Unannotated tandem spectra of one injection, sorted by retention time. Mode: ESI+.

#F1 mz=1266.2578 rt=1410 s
mass: 965.2596 1040.1180 1054.3456 1127.6169 1128.3311 1141.4177 1142.2600 1160.1345 1216.1326 1231.3857 1232.3431 1248.8721 1249.6906 1251.0597
RelativeIntensity: 42 179 91 96 227 54 132 94 1000 201 647 45 46 57

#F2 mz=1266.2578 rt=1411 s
mass: 669.3148 965.1727 984.0455 1038.0208 1039.1448 1053.2090 1068.9866 1126.2542 1127.1663 1141.3619 1143.0726 1159.1179 1177.9431 1208.4086 1214.0583 1215.3315 1229.9420 1231.1685 1247.9911 1248.9189
RelativeIntensity: 69 96 47 44 118 85 58 81 223 121 51 82 99 56 70 1000 46 572 135 90

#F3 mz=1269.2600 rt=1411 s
mass: 557.6031 967.2498 968.1818 1041.1520 1130.2386 1144.0834 1218.1971 1232.9027 1234.1116 1235.3038 1248.9514 1250.7926
RelativeIntensity: 48 63 48 46 173 191 847 83 1000 79 55 90

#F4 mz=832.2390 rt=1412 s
mass: 147.0655 149.0448 167.0552 221.0842 225.0427 239.0946 266.9987 281.0506 285.0091 299.0613 341.0175 344.9761 355.0696 359.0279 400.9843 415.0362 418.9947 429.0881
RelativeIntensity: 40 303 59 421 175 181 55 370 214 379 191 95 1000 231 110 230 49 61

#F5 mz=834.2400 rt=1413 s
mass: 147.0658 149.0448 151.0415 167.0552 221.0842 222.0845 223.0805 225.0428 227.0392 239.0946 240.0954 266.9988 281.0507 282.0510 283.0477 285.0093 286.0090 287.0067 299.0614 300.0618 301.0583 341.0174 342.0178 343.0159 344.9754 355.0697 356.0705 357.0676 359.0281 360.0280 361.0255 400.9835 402.9819 415.0362 416.0370 417.0344
RelativeIntensity: 64 511 65 101 621 139 134 290 65 279 68 62 451 147 168 279 98 97 453 177 194 186 94 117 95 1000 499 682 229 111 137 78 67 186 121 205

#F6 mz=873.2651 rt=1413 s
mass: 283.3328 309.3258 325.2939 353.3558 381.3546 384.3257 413.2346 427.1051 487.1151 522.5463 551.8497 553.4964 601.5722 625.5016 657.7025 702.3160 715.6188 725.0416 743.6802 757.6758 783.5585 787.6326 799.4877 805.5129 812.6882 813.6365 815.6425 827.8268 828.8344 829.5756 838.7477 841.8300 842.7086 855.0095 855.8571 856.6631
RelativeIntensity: 240 649 242 313 364 323 264 240 241 259 249 528 303 268 234 267 292 306 560 249 234 902 413 254 884 482 467 604 322 438 489 309 548 992 1000 717

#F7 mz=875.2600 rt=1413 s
mass: 195.2228 299.2340 315.3672 355.2568 383.3007 411.4949 413.7892 443.9107 473.4630 506.3773 543.4349 551.6112 552.6218 603.6471 609.1854 640.1740 667.6758 685.9898 688.7856 725.2300 745.4189 773.7869 777.7802 781.6789 788.9269 801.6713 814.8124 817.7552 828.8624 831.3215 838.6337 844.9216 857.0197 857.7100 858.7775 860.8898
RelativeIntensity: 170 161 159 395 419 326 158 365 157 198 168 257 201 388 175 180 207 195 154 157 299 267 199 235 212 444 198 217 212 179 165 341 507 1000 314 359

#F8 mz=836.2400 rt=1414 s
mass: 149.0447 151.0411 221.0840 222.0848 223.0807 225.0426 226.0418 227.0378 239.0946 240.0957 241.0906 281.0508 282.0506 283.0478 285.0088 286.0092 287.0068 299.0612 300.0612 301.0584 342.0176 343.0146 346.9731 355.0694 356.0697 357.0671 358.0676 359.0628 360.0285 361.0258 362.0269 402.9828 416.0366 417.0341 418.0322 419.0320
RelativeIntensity: 498 137 461 211 279 170 89 100 213 94 118 292 178 213 169 118 185 303 212 318 102 186 91 526 463 1000 342 257 93 238 84 82 97 241 89 108

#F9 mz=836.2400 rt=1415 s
mass: 266.9016 269.0488 281.0348 282.0438 283.0598 284.0925 285.0235 299.0649 300.9887 343.0705 355.0405 356.0785 357.0604 358.0367 359.0772 429.1154 430.1984 431.1015 432.0990 433.1469 504.1992 505.0948 506.1474 507.1771 581.0261 819.1133
RelativeIntensity: 56 80 146 106 152 61 46 43 40 43 540 524 1000 396 293 41 46 115 64 62 62 157 112 101 43 118

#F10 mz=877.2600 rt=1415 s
mass: 307.3100 330.3488 357.3864 389.2958 400.9658 429.2173 453.8227 459.6999 465.0626 515.3260 577.5565 594.9634 601.4198 603.6050 614.4619 635.3853 645.7180 683.0084 691.5113 693.2568 730.4664 769.3612 771.7038 777.8599 788.3289 788.9944 789.8576 802.5645 803.6895 805.6970 815.7474 817.6110 824.5490 833.4426 858.9848 859.7415
RelativeIntensity: 387 463 282 285 265 728 279 370 428 485 892 550 502 339 286 403 312 270 297 339 372 471 388 277 356 516 1000 450 541 503 528 325 362 461 390 836

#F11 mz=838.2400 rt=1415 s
mass: 223.0968 267.0039 269.0088 270.9931 281.0959 282.0516 283.0463 284.0466 285.0538 286.0776 287.0145 301.0454 302.0637 355.0978 356.1239 357.0988 358.0770 359.0641 360.0578 361.0634 431.1122 432.1371 433.0786 434.0923 505.1542 506.1535 507.1082 508.1362 509.1041 581.2022 820.3856 821.2862 838.2476
RelativeIntensity: 23 22 41 26 59 46 121 47 59 22 26 37 21 144 191 482 345 371 107 53 51 46 58 27 49 69 86 38 30 25 23 51 1000

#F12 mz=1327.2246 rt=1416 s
mass: 641.6705 860.5580 861.5318 907.7012 927.9660 966.0179 1022.0798 1098.1105 1115.2136 1126.2799 1152.1189 1181.8621 1187.4705 1188.9099 1189.6119 1203.1577 1204.3933 1205.4337 1209.9943 1220.4154 1221.3304 1222.9464 1223.7977 1240.8657 1267.0413 1271.1167 1272.4510 1277.2019 1278.1371 1282.2880 1293.3311 1295.7837 1297.2444 1310.3730 1311.2930 1312.1149
RelativeIntensity: 116 116 113 73 122 76 98 75 111 65 92 73 163 446 298 126 111 727 181 293 339 126 85 110 78 105 197 1000 216 70 481 128 152 100 72 79

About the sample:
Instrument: LTQ Velos ETD
Method: LC-MS/MS lipidomics, positive mode
Run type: blank
Data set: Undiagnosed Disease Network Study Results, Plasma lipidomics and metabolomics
